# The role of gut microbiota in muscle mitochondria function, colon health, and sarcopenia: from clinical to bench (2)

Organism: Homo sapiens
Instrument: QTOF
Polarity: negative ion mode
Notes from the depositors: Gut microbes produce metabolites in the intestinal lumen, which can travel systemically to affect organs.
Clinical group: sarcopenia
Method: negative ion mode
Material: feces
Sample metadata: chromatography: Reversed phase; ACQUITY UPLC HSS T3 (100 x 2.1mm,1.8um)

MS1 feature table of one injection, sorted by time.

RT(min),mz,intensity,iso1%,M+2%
4.08,349.119,1.3e3,-,-
4.08,407.124,1.2e3,-,-
4.08,186.056,1.2e3,-,-
4.08,146.061,1.1e3,-,-
4.08,142.066,1.0e3,-,-
4.08,127.871,9.2e2,-,-
4.08,289.044,7.7e2,-,-
4.08,218.045,6.0e2,-,-
4.08,132.046,6.0e2,-,-
4.08,262.024,5.5e2,-,-
4.08,186.114,5.1e2,-,-
4.08,324.015,5.0e2,-,-
4.08,363.098,5.0e2,-,-
4.08,232.060,4.9e2,-,-
4.08,286.070,4.3e2,-,-
4.08,249.076,3.8e2,-,-
4.08,365.114,3.2e2,-,-
4.09,327.050,7.5e2,-,-
4.09,225.077,5.7e2,-,-
4.09,194.996,3.5e2,-,-
4.09,317.103,2.9e2,-,-
4.10,355.889,7.3e2,-,-
4.10,353.892,6.8e2,-,-
4.10,265.074,3.6e2,-,-
4.10,187.098,3.2e2,-,-
4.10,153.092,9.2e2,-,-
4.10,149.060,4.8e2,-,-
4.10,275.103,4.4e2,-,-
4.10,348.165,3.3e2,-,-
4.11,245.139,1.9e3,-,-
4.11,441.139,1.7e3,20,-
4.11,241.145,1.3e3,-,-
4.11,349.201,8.0e2,-,-
4.11,285.170,7.5e2,-,-
4.11,398.156,5.5e2,-,-
4.11,339.155,5.0e2,-,-
4.11,224.827,4.5e2,-,-
4.11,215.033,4.0e2,-,-
4.11,357.060,3.1e2,-,-
4.12,185.082,6.6e2,-,-
4.12,486.123,6.5e2,-,-
4.12,141.092,5.9e2,-,-
4.12,199.098,4.8e2,-,-
4.12,371.136,4.7e2,-,-
4.13,448.134,7.3e2,-,-
4.13,319.129,7.3e2,-,-
4.13,273.113,6.3e2,-,-
4.13,499.184,5.8e2,-,-
4.13,297.133,5.6e2,-,-
4.13,841.898,5.0e2,-,-
4.13,259.049,4.6e2,-,-
4.13,438.201,3.7e2,-,-
4.13,823.909,3.3e2,-,-
4.14,259.145,1.0e3,-,-
4.14,303.136,9.0e2,-,-
4.14,223.839,3.7e2,-,-
4.14,229.108,1.3e3,-,-
4.14,389.124,1.2e3,-,-
4.14,241.107,4.0e2,-,-
4.14,203.832,3.8e2,-,-
4.14,179.842,3.7e2,-,-
4.14,497.166,3.0e2,-,-
4.15,168.887,4.7e2,-,-
4.15,177.845,3.2e2,-,-
4.16,289.165,9.7e2,-,-
4.16,477.098,5.4e2,-,-
4.16,283.097,5.2e2,-,-
4.16,511.194,5.2e2,-,-
4.16,309.100,5.0e2,-,-
4.16,239.108,4.6e2,-,-
4.16,377.125,4.2e2,-,-
4.17,475.101,1.1e3,-,-
4.17,383.133,8.0e2,-,-
4.17,553.115,3.9e2,-,-
4.17,509.238,3.0e2,-,-
4.18,530.252,7.2e2,-,-
4.18,195.029,7.1e2,-,-
4.18,243.898,3.2e2,-,-
4.19,609.327,8.8e2,-,-
4.19,607.310,4.8e2,-,-
4.19,213.113,3.8e2,-,-
4.19,103.920,3.7e2,-,-
4.19,447.165,3.4e2,-,-
4.19,265.074,6.1e2,-,-
4.19,457.181,5.8e2,-,-
4.19,335.107,4.3e2,-,-
4.19,384.170,3.7e2,-,-
4.19,339.092,3.7e2,-,-
4.20,299.129,1.4e3,-,-
4.20,359.148,6.7e2,-,-
4.20,455.161,5.2e2,-,-
4.20,269.175,3.8e2,-,-
4.21,245.139,1.4e3,-,-
4.21,151.077,6.1e2,-,-
4.21,257.139,5.6e2,-,-
4.21,271.153,4.3e2,-,-
4.21,303.108,4.1e2,-,-
4.21,281.082,3.9e2,-,-
4.21,555.186,3.1e2,-,-
4.22,361.165,1.7e3,29,-
